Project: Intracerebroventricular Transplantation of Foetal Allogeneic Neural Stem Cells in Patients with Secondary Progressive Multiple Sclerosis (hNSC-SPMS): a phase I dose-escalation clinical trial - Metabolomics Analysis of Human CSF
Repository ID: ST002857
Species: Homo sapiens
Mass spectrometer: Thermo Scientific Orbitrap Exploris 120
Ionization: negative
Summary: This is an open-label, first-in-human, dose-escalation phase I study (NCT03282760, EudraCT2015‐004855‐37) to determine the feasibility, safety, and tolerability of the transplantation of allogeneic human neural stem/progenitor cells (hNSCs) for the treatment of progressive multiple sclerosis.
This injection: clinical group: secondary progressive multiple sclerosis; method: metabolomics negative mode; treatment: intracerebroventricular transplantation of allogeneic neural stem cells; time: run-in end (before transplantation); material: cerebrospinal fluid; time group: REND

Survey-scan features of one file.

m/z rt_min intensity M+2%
167.8367 3.61 1.3e5 -
971.2238 3.61 6.5e4 -
126.9646 3.61 6.3e5 -
947.2003 3.61 2.2e5 -
93.0207 3.61 1.3e5 -
92.0216 3.61 1.1e5 -
217.8540 3.62 3.8e5 -
125.9003 3.62 3.2e5 -
871.1089 3.62 1.3e5 -
449.3404 3.62 9.5e4 -
216.8538 3.62 1.3e6 -
132.8679 3.62 9.1e5 -
748.1486 3.62 8.6e5 -
123.9021 3.62 7.8e5 -
749.1483 3.62 6.7e5 38
295.2643 3.62 1.1e5 -
685.1517 3.63 8.4e5 40
803.0870 3.63 7.3e5 54
784.1110 3.63 5.9e5 -
505.0511 3.63 4.1e5 21
667.1414 3.63 3.9e5 43
808.1332 3.63 3.1e5 -
136.8632 3.63 2.6e5 -
158.8709 3.63 1.3e5 -
169.8337 3.63 1.2e5 -
523.0620 3.63 1.2e5 -
474.3881 3.63 1.0e5 -
864.0740 3.63 8.7e4 -
421.1484 3.63 7.0e4 -
126.9050 3.63 5.4e5 -
201.9575 3.63 1.4e5 -
171.1391 3.64 7.8e4 -
241.0741 3.64 6.8e4 -
806.1348 3.64 5.9e5 -
861.0739 3.64 2.4e5 93
392.3094 3.64 1.4e5 -
954.2321 3.64 1.4e5 -
153.8686 3.64 1.2e5 -
163.0615 3.64 1.1e5 -
830.5921 3.64 8.3e4 -
71.0138 3.64 6.8e4 -
107.9233 3.64 6.6e4 -
803.1050 3.64 3.1e5 -
417.3406 3.64 2.4e5 -
92.0216 3.64 2.3e5 -
926.5216 3.64 8.2e4 -
509.1182 3.64 8.0e4 -
171.1027 3.64 7.3e4 -
207.1058 3.64 7.0e4 -
423.0740 3.65 1.7e5 -
366.2221 3.65 1.6e5 -
702.5973 3.65 1.3e5 -
218.8521 3.65 8.7e4 -
103.0401 3.65 8.1e4 -
150.0090 3.65 5.7e5 -
732.1175 3.65 3.0e5 -
731.0664 3.65 3.0e5 -
951.2337 3.65 2.9e5 -
805.1030 3.65 2.8e5 -
804.1062 3.65 2.8e5 -
857.0922 3.65 2.8e5 -
240.0809 3.65 1.4e5 -
838.1300 3.65 1.1e5 -
677.5496 3.65 8.8e4 -
748.1341 3.66 4.2e5 -
859.0906 3.66 3.5e5 -
92.0216 3.66 3.2e5 -
879.0855 3.66 1.2e6 74
114.9493 3.66 4.3e5 -
821.1164 3.66 3.6e5 83
753.1023 3.66 3.1e5 -
731.1212 3.66 2.7e5 -
119.9329 3.66 1.9e5 -
599.0605 3.66 1.8e5 -
701.5944 3.66 1.8e5 -
581.1417 3.66 1.6e5 -
654.0893 3.66 1.6e5 -
248.5818 3.66 1.4e5 -
824.1456 3.67 9.2e5 61
761.1494 3.67 4.8e5 46
167.0449 3.67 3.5e5 -
581.0492 3.67 2.3e5 -
828.1432 3.67 1.5e5 -
611.3842 3.67 1.1e5 -
150.0091 3.67 1.0e6 -
733.1176 3.67 3.1e5 -
371.0659 3.67 2.6e5 -
93.0013 3.67 2.5e5 -
169.0345 3.67 1.6e5 -
115.0037 3.67 1.5e5 -
112.9881 3.67 1.5e5 -
818.2131 3.68 1.2e6 -
275.0543 3.68 8.6e5 -
226.0248 3.68 8.6e5 -
801.1969 3.68 4.3e5 -
315.0579 3.68 4.2e5 -
299.0264 3.68 4.1e5 -
521.0830 3.68 3.7e5 -
125.8990 3.68 2.7e5 -
443.2423 3.68 2.5e5 -
419.1514 3.68 2.4e5 -
74.9900 3.68 2.2e5 -
952.2346 3.68 2.0e5 -
389.0764 3.68 2.0e5 -
845.2063 3.68 1.8e5 -
846.2048 3.68 1.7e5 -
821.2103 3.68 1.6e5 -
721.1472 3.68 1.5e5 -
817.2123 3.68 1.4e6 -
298.0463 3.68 1.2e6 -
243.0533 3.68 7.4e5 -
241.0391 3.68 5.4e5 -
365.1640 3.68 5.1e5 -
92.0216 3.68 4.7e5 -
317.0723 3.68 3.8e5 -
783.0925 3.68 2.5e5 -
300.0435 3.68 1.4e5 -
321.0629 3.68 2.9e5 -
227.0219 3.68 2.8e5 -
285.0653 3.68 2.3e5 -
137.8919 3.68 1.6e5 -
132.9002 3.69 3.1e5 -
167.0452 3.69 7.4e5 -
156.9446 3.69 6.9e5 -
800.1971 3.69 6.2e5 -
226.0286 3.69 5.8e5 -
74.9908 3.69 5.6e5 -
226.0615 3.69 4.9e5 -
802.1954 3.69 3.9e5 -
576.1613 3.69 3.8e5 -
211.0463 3.69 3.1e5 -
82.9541 3.69 2.6e5 -
465.1099 3.69 1.9e5 -
523.0805 3.69 1.6e5 -
112.9550 3.69 1.5e5 -
299.0501 3.69 1.5e5 -
153.8685 3.69 1.2e5 -
136.8917 3.70 1.3e6 -
225.0319 3.70 7.0e5 -
99.9257 3.70 5.7e5 -
467.2866 3.70 4.8e5 -
135.8948 3.70 4.5e5 -
160.9375 3.70 4.4e5 -
277.0514 3.70 2.9e5 -
781.0943 3.70 2.5e5 -
160.9433 3.70 1.7e5 -
100.9259 3.70 9.2e4 -
201.9574 3.70 1.7e5 -
237.0985 3.70 1.3e5 -
657.0671 3.70 8.5e4 -
159.9425 3.71 3.7e5 -
343.1710 3.71 1.5e5 -
745.1175 3.71 3.0e5 -
221.0668 3.71 1.5e5 -
748.1478 3.72 1.2e6 48
824.1455 3.72 4.8e5 -
676.0948 3.72 4.5e5 -
655.1229 3.72 4.1e5 -
523.0621 3.72 4.1e5 26
641.1070 3.72 2.8e5 -
299.0808 3.72 2.7e5 -
214.8593 3.72 2.2e5 -
747.1164 3.72 1.8e5 -
678.1052 3.72 1.2e5 -
261.9847 3.72 1.2e5 -
879.0854 3.72 9.9e5 56
656.1234 3.72 3.0e5 -
241.2173 3.72 2.0e5 -
581.0494 3.72 1.9e5 -
929.1321 3.72 1.9e5 -
763.1486 3.73 2.2e5 -
297.1531 3.73 1.6e5 -
509.0644 3.73 1.4e5 -
825.1131 3.73 7.3e4 -
761.1496 3.73 4.6e5 -
593.3732 3.73 3.7e5 -
731.0662 3.73 2.2e5 -
655.0682 3.73 1.6e5 -
256.8464 3.73 1.3e5 -
599.0606 3.73 1.3e5 -
753.1029 3.73 1.1e5 -
822.1170 3.73 5.1e5 20
857.0926 3.73 4.6e5 62
248.0800 3.73 3.3e5 -
826.1440 3.73 3.0e5 -
446.0841 3.73 2.3e5 -
117.9327 3.73 2.2e5 -
731.1208 3.73 1.6e5 -
653.0888 3.73 1.2e5 -
236.0964 3.73 1.2e5 -
375.0422 3.73 1.2e5 -
443.1418 3.73 1.1e5 -
904.5311 3.73 9.4e4 -
820.1371 3.73 8.0e4 -
821.1165 3.74 5.6e5 -
87.0088 3.74 5.4e5 -
931.1319 3.74 2.3e5 -
952.2348 3.74 1.5e5 -
418.3441 3.74 1.3e5 -
222.1212 3.74 1.3e5 -
389.0765 3.74 1.1e5 -
836.1325 3.74 7.1e4 -
507.1215 3.74 9.5e5 22
803.1064 3.74 4.4e5 55
65.0145 3.74 3.5e5 -
581.1405 3.74 3.1e5 32
701.5940 3.74 2.7e5 -
930.1331 3.74 1.7e5 -
411.1697 3.74 1.3e5 -
465.3073 3.74 9.5e4 -
587.3394 3.74 9.2e4 -
163.0614 3.74 8.0e4 -
611.3294 3.74 7.0e4 -
893.1561 3.75 7.9e5 69
341.1740 3.75 5.2e5 -
403.3065 3.75 4.4e5 -
285.0831 3.75 3.8e5 -
447.0641 3.75 3.3e5 -
306.2014 3.75 2.6e5 -
453.2710 3.75 1.8e5 -
803.1612 3.75 1.8e5 -
367.2154 3.75 1.7e5 -
512.3620 3.75 1.6e5 -
131.0350 3.75 1.4e5 -
729.1780 3.75 1.3e5 -
534.3541 3.75 1.2e5 -
535.0984 3.75 1.1e5 -
115.0037 3.75 1.1e5 -
207.1058 3.75 2.2e5 -
225.0077 3.75 1.8e5 -
160.9375 3.75 1.7e5 -
648.1285 3.75 1.6e5 -
241.0744 3.75 1.3e5 -
378.2940 3.75 1.1e5 -
161.1004 3.75 1.0e5 -
198.9316 3.75 7.4e4 -
112.9880 3.75 7.1e4 -
88.0040 3.76 1.4e6 -
128.0353 3.76 1.2e6 -
373.0452 3.76 6.7e5 -
473.3851 3.76 5.3e5 -
329.2883 3.76 3.6e5 -
103.0037 3.76 2.8e5 -
253.2173 3.76 2.7e5 -
393.2777 3.76 2.2e5 -
94.9807 3.76 2.0e5 -
140.9861 3.76 1.8e5 -
516.3910 3.76 1.6e5 -
683.1724 3.76 1.5e5 54
607.2025 3.76 1.4e5 -
306.1966 3.76 1.3e5 -
721.0926 3.76 1.2e5 -
171.0663 3.76 1.1e5 -
817.1576 3.76 9.8e4 -
727.1076 3.76 9.5e4 -
175.0612 3.76 9.0e4 -
279.2330 3.76 8.1e4 -
150.0129 3.76 8.0e4 -
547.4222 3.76 7.9e4 -
189.0769 3.76 7.8e4 -
353.1997 3.76 7.7e4 -
313.1146 3.76 7.2e4 -
221.1215 3.76 1.5e6 -
155.0018 3.76 1.3e6 -
103.0401 3.76 1.1e6 -
299.0988 3.76 7.7e5 -
417.3405 3.76 6.3e5 -
645.1304 3.76 5.8e5 -
876.5063 3.76 4.5e5 18
685.1156 3.76 4.2e5 43
902.5219 3.76 3.6e5 -
425.1854 3.76 3.2e5 -
117.0193 3.76 3.1e5 -
281.2486 3.76 2.5e5 -
166.9937 3.76 2.4e5 -
449.2945 3.76 2.3e5 -
617.4820 3.76 2.3e5 -
926.5218 3.76 2.1e5 -
159.0663 3.76 1.8e5 -
611.3838 3.76 1.6e5 -
819.1368 3.76 1.5e5 -
579.3577 3.76 1.4e5 -
163.0401 3.76 1.4e5 -
649.1248 3.76 1.4e5 -
372.2942 3.76 1.3e5 -
519.1036 3.76 1.2e5 -
179.0561 3.76 1.1e5 -
341.1089 3.76 1.1e5 -
223.0823 3.76 1.0e5 -
215.0924 3.76 9.9e4 -
152.9863 3.76 9.4e4 -
433.1029 3.76 9.3e4 -
269.2487 3.76 9.0e4 -
227.0414 3.76 7.9e4 -
259.1187 3.76 7.9e4 -
804.5761 3.77 1.1e6 15
830.5918 3.77 1.1e6 21
669.1749 3.77 6.2e5 33
854.5916 3.77 5.3e5 26
794.5473 3.77 4.1e5 35
669.1207 3.77 3.8e5 -
792.5763 3.77 3.7e5 -
820.5634 3.77 3.0e5 29
129.0557 3.77 2.9e5 -
172.9580 3.77 2.7e5 -
179.0350 3.77 2.4e5 -
149.0608 3.77 2.1e5 -
371.0659 3.77 2.0e5 -
871.6907 3.77 2.0e5 -
403.3247 3.77 1.7e5 -
617.2313 3.77 1.6e5 -
117.0557 3.77 1.4e5 -
953.1222 3.77 1.4e5 -
231.0874 3.77 1.2e5 -
804.1608 3.77 1.1e5 -
307.1943 3.77 1.1e5 -
185.0431 3.77 1.1e5 -
744.5551 3.77 1.1e5 -
705.0971 3.77 9.3e4 -
778.5600 3.77 8.7e4 -
535.1351 3.77 7.8e4 -
519.3907 3.77 1.4e6 10
521.1373 3.77 1.2e6 22
351.2028 3.77 1.1e6 -
593.1224 3.77 7.7e5 27
445.0847 3.77 7.2e5 -
671.1185 3.77 1.7e5 -
447.0813 3.77 1.6e5 -
75.0088 3.77 1.4e5 -
687.5785 3.77 1.2e5 -
311.0994 3.77 1.2e5 -
729.1419 3.77 1.2e5 -
169.8337 3.77 1.0e5 -
132.9002 3.77 9.8e4 -
816.5768 3.77 9.7e4 -
857.6753 3.77 9.7e4 -
161.9136 3.77 8.3e4 -
137.8919 3.77 8.0e4 -
912.5943 3.77 6.6e4 -
655.1592 3.77 7.1e5 35
869.6747 3.77 1.6e5 -
715.1259 3.77 8.5e4 -
743.1937 3.77 8.3e4 -
187.0976 3.78 2.5e5 -
173.0819 3.78 2.2e5 -
167.8367 3.78 1.8e5 -
145.0507 3.78 2.4e5 -
221.8005 3.78 9.8e4 -
160.9355 3.79 2.7e5 -
134.0472 3.79 1.7e5 -
536.3809 3.79 7.9e4 -
403.2702 3.79 7.0e4 -
201.0255 3.79 1.0e6 18
217.0031 3.79 6.1e5 -
234.9758 3.79 6.1e5 -
235.9737 3.79 2.8e5 -
156.9909 3.79 2.8e5 -
100.9337 3.79 2.8e5 -
187.0099 3.79 2.6e5 -
236.9713 3.79 2.3e5 -
202.9874 3.79 1.9e5 -
223.0204 3.79 1.8e5 -
146.9660 3.79 1.3e5 -
136.8633 3.79 1.1e5 -
419.3197 3.79 1.1e5 -
142.9752 3.79 8.4e4 -
653.1436 3.79 8.2e4 -
171.0276 3.79 8.2e4 -
144.9235 3.79 7.8e4 -
291.0075 3.79 6.6e4 -
209.0043 3.79 6.4e4 -
196.9015 3.80 7.9e5 -
195.9058 3.80 4.1e5 -
157.0871 3.80 2.4e5 -
143.0714 3.80 1.3e5 -
113.0245 3.80 9.9e4 -
297.2436 3.80 9.9e4 -
173.1183 3.80 8.7e4 -
315.1814 3.80 6.9e4 -
171.1027 3.80 3.6e5 -
185.1183 3.80 1.8e5 -
242.1761 3.80 1.6e5 -
162.9312 3.80 1.3e5 -
93.0207 3.80 1.2e5 -
198.8972 3.81 9.5e5 -
118.9242 3.81 9.4e5 -
103.0037 3.81 4.9e5 -
122.9695 3.81 3.0e5 -
360.8388 3.81 2.5e5 -
176.9493 3.81 2.2e5 -
418.8101 3.81 1.8e5 -
161.9136 3.81 1.6e5 -
122.0724 3.81 1.5e5 -
516.9560 3.81 1.3e5 -
438.8163 3.81 9.6e4 -
100.9676 3.81 9.0e4 -
174.9537 3.81 8.5e4 -
199.1340 3.81 7.0e4 -
96.9601 3.81 1.2e6 -
98.9720 3.81 1.0e6 -
